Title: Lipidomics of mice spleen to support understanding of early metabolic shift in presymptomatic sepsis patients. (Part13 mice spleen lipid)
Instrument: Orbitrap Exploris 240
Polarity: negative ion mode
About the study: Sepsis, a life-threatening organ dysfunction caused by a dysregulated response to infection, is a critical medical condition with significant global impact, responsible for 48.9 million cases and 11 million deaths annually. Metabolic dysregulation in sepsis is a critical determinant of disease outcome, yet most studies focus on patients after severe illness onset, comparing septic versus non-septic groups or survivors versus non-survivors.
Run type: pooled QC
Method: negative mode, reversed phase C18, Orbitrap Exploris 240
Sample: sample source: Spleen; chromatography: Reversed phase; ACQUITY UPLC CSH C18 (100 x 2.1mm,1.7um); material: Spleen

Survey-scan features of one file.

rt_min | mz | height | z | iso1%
5.42 | 893.156 | 3.6e7 | 1 | 87
5.42 | 813.174 | 1.0e7 | 1 | 60
5.42 | 803.106 | 9.5e6 | 1 | 77
5.43 | 223.028 | 3.5e6 | - | -
5.43 | 824.068 | 2.9e6 | 1 | 63
5.54 | 857.518 | 3.6e6 | 1 | 47
5.55 | 743.139 | 7.8e7 | 1 | 70
5.55 | 806.136 | 5.1e6 | 1 | 72
5.55 | 857.132 | 5.0e6 | 1 | 82
5.55 | 789.144 | 3.8e6 | 1 | 71
5.56 | 859.106 | 1.4e7 | 1 | 73
5.56 | 878.032 | 9.8e6 | 1 | 74
5.56 | 870.001 | 6.8e6 | 1 | 60
5.56 | 779.115 | 6.0e6 | 1 | 72
5.56 | 888.061 | 4.4e6 | 1 | 67
5.57 | 868.003 | 5.6e6 | 1 | 72
5.67 | 1028.049 | 3.8e6 | 1 | 85
5.68 | 893.155 | 1.6e7 | 1 | 85
5.68 | 1009.126 | 5.2e6 | 1 | 81
5.75 | 743.139 | 9.3e6 | 1 | 71
5.75 | 789.144 | 4.2e6 | 1 | 69
5.76 | 829.115 | 4.2e6 | 1 | 64
5.77 | 863.163 | 5.1e6 | 1 | 74
5.85 | 893.156 | 3.8e7 | 1 | 86
5.85 | 803.106 | 1.4e7 | 1 | 77
5.85 | 1009.125 | 7.2e6 | 1 | 83
5.85 | 1028.049 | 5.9e6 | 1 | 82
5.85 | 1020.018 | 3.9e6 | 1 | 70
5.85 | 956.152 | 3.6e6 | 1 | 77
5.85 | 929.132 | 3.5e6 | 1 | 75
5.86 | 1007.148 | 3.7e6 | 1 | 94
5.89 | 769.149 | 5.0e6 | 1 | 60
5.93 | 939.161 | 3.1e6 | 1 | 82
5.99 | 789.144 | 6.6e7 | 1 | 74
5.99 | 743.139 | 6.2e7 | 1 | 70
5.99 | 859.104 | 1.3e7 | 1 | 79
5.99 | 779.116 | 1.3e7 | 1 | 72
5.99 | 857.132 | 1.1e7 | 1 | 72
5.99 | 806.135 | 6.0e6 | 1 | 68
5.99 | 1488.286 | 5.7e6 | 1 | 105
5.99 | 1487.286 | 3.6e6 | - | -
6.00 | 870.001 | 8.0e6 | 1 | 63
6.00 | 868.003 | 6.9e6 | 1 | 76
6.00 | 878.032 | 6.7e6 | 1 | 70
6.05 | 845.146 | 4.6e6 | 1 | 69
6.06 | 797.165 | 5.9e6 | 1 | 65
6.07 | 719.149 | 3.5e6 | 1 | 64
6.07 | 746.169 | 3.1e6 | 1 | 73
6.10 | 850.560 | 5.0e6 | 1 | 53
6.10 | 950.176 | 4.7e6 | - | -
6.11 | 729.178 | 3.3e8 | 1 | 67
6.11 | 521.082 | 4.5e7 | 1 | 50
6.11 | 611.133 | 3.1e7 | 1 | 57
6.11 | 593.122 | 1.0e7 | 1 | 61
6.11 | 948.179 | 9.0e6 | - | -
6.11 | 683.172 | 3.2e6 | 1 | 69
6.13 | 202.079 | 1.2e7 | 1 | 14
6.13 | 203.087 | 3.4e6 | - | -
6.14 | 867.187 | 1.5e7 | - | -
6.14 | 894.206 | 5.7e6 | - | -
6.14 | 896.205 | 3.4e6 | 1 | 67
6.16 | 877.215 | 5.3e8 | 1 | 80
6.16 | 239.060 | 3.3e8 | - | -
6.16 | 313.078 | 1.4e8 | 1 | 22
6.16 | 223.028 | 1.4e8 | - | -
6.16 | 240.059 | 4.5e7 | 1 | 9
6.16 | 241.056 | 3.1e7 | - | -
6.16 | 869.185 | 1.6e7 | 1 | 63
6.16 | 387.097 | 1.2e7 | 1 | 31
6.16 | 939.160 | 9.3e6 | 1 | 83
6.17 | 224.027 | 1.7e7 | 1 | 10
6.17 | 225.025 | 1.4e7 | - | -
6.17 | 903.211 | 7.1e6 | 1 | 91
6.17 | 895.206 | 3.9e6 | - | -
6.17 | 953.121 | 3.6e6 | - | -
6.18 | 893.155 | 1.7e7 | 1 | 80
6.18 | 297.047 | 1.4e7 | - | -
6.18 | 868.187 | 1.3e7 | - | -
6.18 | 803.104 | 4.8e6 | 1 | 75
6.20 | 947.178 | 1.1e7 | - | -
6.20 | 949.177 | 8.6e6 | - | -
6.24 | 958.072 | 3.8e6 | 1 | 58
6.29 | 1367.350 | 3.4e6 | 1 | 102
6.30 | 729.178 | 5.0e8 | 1 | 66
6.30 | 593.122 | 2.1e8 | 1 | 55
6.30 | 683.172 | 9.2e7 | 1 | 68
6.30 | 719.149 | 2.1e7 | 1 | 64
6.30 | 521.082 | 1.7e7 | 1 | 47
6.30 | 611.132 | 1.1e7 | 1 | 58
6.31 | 797.165 | 1.1e7 | 1 | 70
6.31 | 746.167 | 7.4e6 | 1 | 74
6.32 | 810.035 | 3.0e6 | 1 | 68
6.33 | 799.142 | 8.1e6 | 1 | 70
6.33 | 893.155 | 8.1e6 | - | -
6.33 | 896.154 | 3.3e6 | - | -
6.36 | 727.108 | 5.6e6 | 1 | 65
6.37 | 817.157 | 1.0e7 | 1 | 78
6.37 | 826.560 | 3.6e6 | 1 | 53
6.50 | 863.163 | 3.5e6 | 1 | 74
6.51 | 721.147 | 1.2e7 | 1 | 55
6.51 | 720.150 | 8.8e6 | - | -
6.54 | 683.172 | 1.9e8 | 1 | 66
6.54 | 799.138 | 1.9e7 | 1 | 72
6.54 | 719.149 | 1.4e7 | - | -
6.54 | 818.066 | 1.3e7 | 1 | 68
6.54 | 202.079 | 1.2e7 | - | -
6.54 | 810.035 | 6.3e6 | 1 | 62
6.54 | 808.037 | 5.7e6 | 1 | 75
6.54 | 723.144 | 3.9e6 | - | -
6.55 | 593.122 | 1.1e9 | 1 | 57
6.55 | 639.127 | 4.0e7 | 1 | 59
6.55 | 521.082 | 9.5e6 | 1 | 48
6.55 | 746.168 | 7.9e6 | 1 | 67
6.55 | 828.095 | 7.5e6 | 1 | 75
6.55 | 203.087 | 3.9e6 | - | -
6.56 | 567.090 | 2.9e6 | 1 | 34
6.57 | 642.126 | 6.5e6 | 1 | 42
6.65 | 546.189 | 3.7e6 | 1 | 33
6.68 | 206.973 | 6.5e6 | 1 | 6
6.75 | 939.161 | 1.0e7 | 1 | 87
6.77 | 747.565 | 1.1e7 | 1 | 43
6.77 | 817.158 | 6.6e6 | 1 | 79
6.77 | 727.108 | 3.5e6 | 1 | 71
6.82 | 894.156 | 1.3e7 | - | -
6.82 | 895.154 | 1.2e7 | - | -
6.82 | 850.560 | 6.3e6 | 1 | 52
6.82 | 897.153 | 3.6e6 | - | -
6.85 | 893.156 | 1.5e7 | - | -
6.85 | 896.154 | 6.5e6 | - | -
6.85 | 803.105 | 4.9e6 | 1 | 72
6.85 | 1007.148 | 4.4e6 | 1 | 87
6.90 | 750.529 | 2.9e6 | 1 | 41
7.05 | 834.529 | 6.7e6 | 1 | 55
7.16 | 906.118 | 3.0e6 | 1 | 75
7.17 | 887.193 | 1.2e7 | 1 | 74
7.17 | 776.544 | 6.3e6 | 1 | 49
7.19 | 817.158 | 3.6e6 | 1 | 74
7.24 | 893.155 | 3.6e6 | 1 | 82
7.26 | 885.549 | 2.1e7 | 1 | 51
7.30 | 223.028 | 3.2e6 | - | -
7.32 | 762.508 | 6.3e6 | 1 | 50
7.33 | 826.560 | 2.8e7 | 1 | 49
7.35 | 803.196 | 3.2e6 | 1 | 78
7.39 | 206.973 | 4.8e6 | 1 | 5
7.48 | 898.184 | 4.4e6 | 1 | 57
7.51 | 932.105 | 1.2e7 | 1 | 81
7.51 | 922.077 | 6.6e6 | - | -
7.51 | 924.076 | 6.4e6 | 1 | 72
7.51 | 923.078 | 6.2e6 | - | -
7.52 | 869.165 | 1.4e7 | 1 | 81
7.52 | 903.152 | 1.3e7 | 1 | 79
7.52 | 947.181 | 1.0e7 | 1 | 85
7.52 | 896.186 | 7.2e6 | 1 | 70
7.53 | 743.139 | 2.9e8 | 1 | 72
7.53 | 833.189 | 2.6e7 | 1 | 78
7.53 | 852.575 | 8.2e6 | 1 | 48
7.53 | 815.178 | 6.4e6 | - | -
7.53 | 816.178 | 5.4e6 | - | -
7.53 | 202.079 | 4.8e6 | 1 | 12
7.53 | 788.523 | 4.6e6 | 1 | 48
7.55 | 789.144 | 1.6e7 | 1 | 72
7.55 | 810.528 | 8.5e6 | 1 | 49
7.56 | 817.155 | 9.7e6 | 1 | 77
7.57 | 727.108 | 5.6e6 | 1 | 69
7.60 | 803.196 | 1.3e7 | 1 | 71
7.62 | 804.566 | 4.0e6 | 1 | 23
7.65 | 802.560 | 2.9e7 | 1 | 49
7.65 | 593.122 | 3.9e6 | 1 | 57
7.66 | 667.141 | 1.0e8 | 1 | 65
7.66 | 595.101 | 2.5e7 | 1 | 58
7.66 | 873.159 | 1.1e7 | 1 | 72
7.66 | 713.146 | 7.0e6 | 1 | 63
7.66 | 793.168 | 5.2e6 | 1 | 74
7.66 | 876.158 | 3.6e6 | - | -
7.67 | 902.113 | 9.8e6 | 1 | 74
7.70 | 892.084 | 6.6e6 | 1 | 78
7.70 | 875.158 | 6.6e6 | - | -
7.81 | 843.167 | 4.9e6 | 1 | 72
7.83 | 786.529 | 3.1e6 | 1 | 51
7.86 | 743.139 | 2.3e7 | 1 | 72
7.86 | 833.189 | 7.7e6 | 1 | 79
7.86 | 893.155 | 5.5e6 | 1 | 86
7.86 | 567.088 | 5.3e6 | 1 | 49
7.86 | 947.181 | 5.1e6 | 1 | 74
7.86 | 869.165 | 4.8e6 | 1 | 82
7.86 | 521.082 | 4.0e6 | 1 | 46
7.88 | 879.194 | 5.5e6 | 1 | 83
7.89 | 738.508 | 1.1e7 | 1 | 47
7.89 | 828.576 | 7.3e6 | 1 | 51
7.93 | 1040.123 | 3.1e6 | 1 | 91
7.96 | 1021.196 | 1.0e7 | 1 | 92
8.01 | 954.128 | 3.9e6 | - | -
8.02 | 977.230 | 6.4e6 | 1 | 82
8.02 | 955.123 | 3.9e6 | 1 | 51
8.03 | 239.060 | 1.1e8 | - | -
8.03 | 298.047 | 3.7e6 | - | -
8.04 | 951.235 | 4.3e8 | 1 | 88
8.04 | 313.078 | 1.6e8 | 1 | 23
8.04 | 223.028 | 6.4e7 | - | -
8.04 | 387.097 | 1.9e7 | 1 | 33
8.04 | 297.047 | 1.8e7 | - | -
8.04 | 240.059 | 1.4e7 | - | -
8.04 | 241.056 | 1.1e7 | - | -
8.04 | 224.027 | 9.4e6 | 1 | 9
8.04 | 202.079 | 9.0e6 | - | -
8.04 | 968.224 | 7.1e6 | 1 | 85
8.04 | 953.130 | 5.3e6 | - | -
8.05 | 943.204 | 1.7e7 | 1 | 70
8.05 | 941.206 | 1.5e7 | 1 | 91
8.05 | 225.025 | 6.5e6 | - | -
8.05 | 579.070 | 3.9e6 | 1 | 52
8.05 | 1032.091 | 3.3e6 | 1 | 73
8.06 | 461.116 | 1.2e7 | 1 | 36
8.06 | 507.121 | 4.4e6 | 1 | 47
8.11 | 764.523 | 7.7e6 | 1 | 53
8.13 | 815.178 | 1.1e7 | 1 | 83
8.14 | 743.139 | 4.1e8 | 1 | 70
8.14 | 789.144 | 3.5e7 | 1 | 69
8.15 | 833.189 | 4.4e7 | 1 | 78
8.15 | 797.603 | 6.1e6 | 1 | 42
8.16 | 896.186 | 5.5e6 | - | -
8.17 | 950.181 | 4.2e6 | - | -
8.18 | 871.163 | 1.3e7 | 1 | 59
8.18 | 870.166 | 9.4e6 | - | -
8.21 | 903.152 | 7.0e6 | 1 | 78
8.21 | 898.184 | 3.6e6 | 1 | 46
8.22 | 869.165 | 1.2e7 | - | -
8.22 | 947.181 | 1.1e7 | 1 | 83
8.22 | 932.105 | 5.5e6 | 1 | 84
8.22 | 924.076 | 4.8e6 | 1 | 65
8.22 | 922.077 | 4.2e6 | - | -
8.22 | 923.078 | 4.0e6 | - | -
8.22 | 714.508 | 3.9e6 | 1 | 46
8.22 | 897.187 | 3.8e6 | - | -
8.23 | 567.088 | 1.3e7 | 1 | 44
8.25 | 521.083 | 6.3e6 | 1 | 46
8.25 | 879.194 | 3.0e6 | 1 | 80
8.28 | 667.141 | 1.1e7 | 1 | 65
8.31 | 746.512 | 1.6e7 | 1 | 48
8.33 | 937.181 | 2.9e6 | 1 | 81
8.35 | 893.155 | 7.0e6 | 1 | 84
8.53 | 772.528 | 3.3e6 | 1 | 49
8.85 | 838.596 | 4.1e6 | 1 | 54
8.96 | 1085.128 | 1.0e7 | 1 | 102
8.99 | 722.513 | 2.5e7 | 1 | 47
9.07 | 1021.200 | 4.4e6 | 1 | 84
9.08 | 817.158 | 3.0e7 | 1 | 79
9.08 | 727.108 | 1.2e7 | 1 | 69
9.09 | 907.207 | 8.2e6 | 1 | 86
9.11 | 748.528 | 7.6e6 | 1 | 49
9.11 | 1025.158 | 5.0e6 | 1 | 99
9.12 | 953.122 | 4.5e6 | 1 | 94
9.16 | 778.560 | 3.6e7 | 1 | 46
9.19 | 206.973 | 5.1e6 | 1 | 6
9.47 | 804.576 | 2.0e7 | 1 | 48
9.47 | 1085.128 | 4.7e6 | 1 | 101
9.49 | 961.212 | 8.1e6 | 1 | 82
9.50 | 964.211 | 2.9e6 | - | -
9.53 | 817.158 | 3.0e7 | 1 | 77
9.53 | 727.108 | 1.1e7 | 1 | 75
9.53 | 907.208 | 1.1e7 | 1 | 84
9.53 | 963.211 | 5.6e6 | - | -
9.54 | 1021.200 | 4.4e6 | 1 | 88
9.55 | 945.182 | 3.4e6 | 1 | 63
9.58 | 1006.124 | 3.7e6 | 1 | 77
9.59 | 943.184 | 3.0e6 | - | -
9.70 | 582.510 | 4.3e6 | 1 | 43
9.73 | 1085.128 | 4.1e6 | 1 | 106
9.74 | 206.973 | 3.4e6 | - | -
9.76 | 790.539 | 8.6e6 | 1 | 51
9.77 | 854.591 | 1.2e7 | 1 | 52
9.82 | 830.591 | 3.4e6 | 1 | 50
9.83 | 803.106 | 1.5e7 | 1 | 75
9.90 | 1071.167 | 3.4e6 | 1 | 95
10.15 | 893.156 | 1.1e7 | 1 | 86
10.16 | 965.195 | 2.0e7 | 1 | 91
10.16 | 830.591 | 8.1e6 | 1 | 50
10.16 | 875.145 | 7.4e6 | 1 | 82
10.16 | 803.105 | 3.5e6 | 1 | 67
10.16 | 1007.165 | 3.2e6 | 1 | 82
10.28 | 1025.162 | 1.6e7 | 1 | 99
10.41 | 1085.128 | 4.3e6 | 1 | 97
10.42 | 743.139 | 2.4e7 | 1 | 68
10.42 | 817.157 | 1.1e7 | 1 | 78
10.42 | 966.195 | 4.0e6 | - | -
10.44 | 907.207 | 8.3e6 | 1 | 89
10.44 | 965.195 | 3.7e6 | - | -
10.44 | 727.107 | 3.4e6 | 1 | 66
10.46 | 461.116 | 3.1e6 | - | -
10.48 | 387.097 | 2.1e7 | 1 | 32
10.48 | 225.025 | 5.2e6 | - | -
10.48 | 1051.249 | 4.2e6 | 1 | 96
10.48 | 1093.240 | 3.4e6 | 1 | 93
10.49 | 224.027 | 6.9e6 | - | -
10.50 | 1025.254 | 3.4e8 | 1 | 97
10.50 | 313.078 | 7.5e7 | 1 | 23
10.50 | 239.060 | 6.7e7 | - | -
10.50 | 223.028 | 5.0e7 | - | -
10.50 | 766.539 | 3.5e7 | 1 | 46
10.50 | 1017.223 | 1.6e7 | 1 | 72
10.50 | 1015.224 | 1.4e7 | 1 | 93
10.50 | 240.059 | 9.3e6 | 1 | 9
10.50 | 297.047 | 8.9e6 | - | -
10.50 | 1042.242 | 8.7e6 | 1 | 103
10.50 | 202.079 | 6.1e6 | 1 | 13
10.51 | 241.056 | 6.5e6 | - | -
10.62 | 1095.216 | 8.7e6 | 1 | 98
10.62 | 595.101 | 5.2e6 | 1 | 51
10.62 | 1025.170 | 3.0e6 | - | -
10.68 | 893.155 | 5.0e6 | 1 | 87
10.68 | 965.195 | 4.9e6 | 1 | 89
10.68 | 1106.110 | 3.6e6 | - | -
10.68 | 1116.139 | 3.5e6 | 1 | 71
10.68 | 1114.141 | 2.9e6 | 1 | 101
10.96 | 742.539 | 4.3e6 | 1 | 47
11.03 | 750.544 | 4.7e6 | 1 | 50
11.06 | 774.544 | 2.9e6 | 1 | 51
11.15 | 1025.162 | 7.4e6 | 1 | 100
11.43 | 743.139 | 6.6e6 | 1 | 70
11.96 | 750.544 | 7.0e6 | 1 | 49
12.12 | 1011.200 | 9.0e6 | 1 | 93
12.23 | 1025.162 | 4.7e6 | 1 | 102
12.53 | 1035.230 | 6.7e6 | 1 | 88
12.57 | 1025.162 | 5.5e6 | 1 | 100
12.75 | 1011.200 | 1.4e7 | 1 | 95
12.75 | 1003.170 | 4.7e6 | 1 | 72
12.76 | 1083.166 | 3.4e6 | 1 | 58
12.76 | 1092.058 | 3.2e6 | 1 | 75
12.77 | 1001.172 | 4.2e6 | 1 | 93
12.80 | 1081.177 | 5.2e6 | 1 | 77
12.80 | 1079.188 | 4.3e6 | 1 | 96
12.84 | 794.570 | 3.2e6 | 1 | 49
13.03 | 1100.089 | 3.1e6 | 1 | 94
13.04 | 1102.087 | 3.6e6 | 1 | 68
13.04 | 1029.193 | 3.5e6 | 1 | 93
13.14 | 593.122 | 7.0e6 | 1 | 53
13.16 | 1171.235 | 4.5e6 | 1 | 70
13.19 | 1099.272 | 5.2e8 | 1 | 101
13.19 | 239.060 | 1.7e8 | - | -
13.19 | 223.028 | 1.4e8 | - | -
13.19 | 313.078 | 6.5e7 | 1 | 23
13.19 | 1091.242 | 3.5e7 | 1 | 69
13.19 | 387.097 | 2.5e7 | 1 | 29
13.19 | 1089.243 | 2.4e7 | 1 | 100
13.19 | 240.059 | 2.1e7 | 1 | 9
13.19 | 224.027 | 1.9e7 | 1 | 10
13.19 | 241.057 | 1.8e7 | - | -
13.19 | 225.025 | 1.6e7 | - | -
13.19 | 1117.267 | 1.2e7 | 1 | 93
13.19 | 297.047 | 1.1e7 | 1 | 21
13.19 | 1116.268 | 8.4e6 | - | -
13.19 | 203.087 | 4.7e6 | - | -
13.19 | 1167.258 | 4.3e6 | 1 | 107
13.19 | 1101.112 | 4.0e6 | - | -
13.20 | 1115.211 | 2.2e7 | 1 | 82
13.20 | 202.079 | 1.6e7 | 1 | 10
13.20 | 1163.216 | 3.4e6 | 1 | 64
13.20 | 1125.268 | 3.4e6 | 1 | 105
13.20 | 936.112 | 3.1e6 | - | -
13.21 | 1025.162 | 6.3e7 | 1 | 96
13.21 | 1028.160 | 4.0e7 | 1 | 52
13.21 | 1071.167 | 3.0e7 | 1 | 98
13.21 | 893.155 | 8.3e6 | 1 | 74
13.21 | 803.105 | 7.8e6 | 1 | 74
13.21 | 744.555 | 6.3e6 | 1 | 43
13.21 | 1169.242 | 5.5e6 | 1 | 97
13.21 | 937.111 | 3.2e6 | 1 | 46
13.21 | 935.111 | 3.1e6 | - | -
13.21 | 954.122 | 2.9e6 | 1 | 74
13.21 | 953.121 | 2.9e6 | - | -
13.22 | 965.195 | 1.2e8 | 1 | 92
13.22 | 875.145 | 4.4e7 | 1 | 88
13.22 | 1086.220 | 6.9e6 | 1 | 79
13.22 | 896.154 | 3.0e6 | 1 | 54
13.23 | 1085.219 | 6.2e6 | - | -
13.26 | 1011.200 | 2.2e7 | 1 | 93
13.26 | 1085.129 | 7.7e6 | 1 | 107
13.26 | 895.154 | 5.0e6 | - | -
13.28 | 1161.218 | 5.9e6 | 1 | 109
13.40 | 1025.162 | 1.1e8 | 1 | 99
13.41 | 778.575 | 6.7e6 | 1 | 47
13.41 | 935.112 | 4.2e6 | 1 | 93
13.41 | 1063.137 | 4.0e6 | 1 | 72
13.43 | 1139.154 | 4.3e6 | 1 | 91
13.43 | 1061.139 | 3.1e6 | 1 | 92
13.44 | 951.234 | 2.1e7 | 1 | 84
13.46 | 1011.201 | 4.9e7 | 1 | 92
13.46 | 995.260 | 4.1e6 | 1 | 80
13.47 | 1079.188 | 7.5e6 | 1 | 93
13.48 | 1030.184 | 3.4e6 | 1 | 71
13.49 | 1003.170 | 9.5e6 | 1 | 75
13.49 | 1102.087 | 2.9e6 | 1 | 69
13.50 | 1001.172 | 8.4e6 | 1 | 88
13.50 | 971.190 | 8.4e6 | 1 | 31
13.53 | 941.205 | 8.0e6 | 1 | 81
13.53 | 1019.221 | 6.6e6 | 1 | 92
13.54 | 951.234 | 1.3e8 | 1 | 90
13.54 | 815.178 | 1.1e7 | 1 | 82
13.54 | 905.228 | 9.1e6 | - | -
13.54 | 906.229 | 8.5e6 | 1 | 89
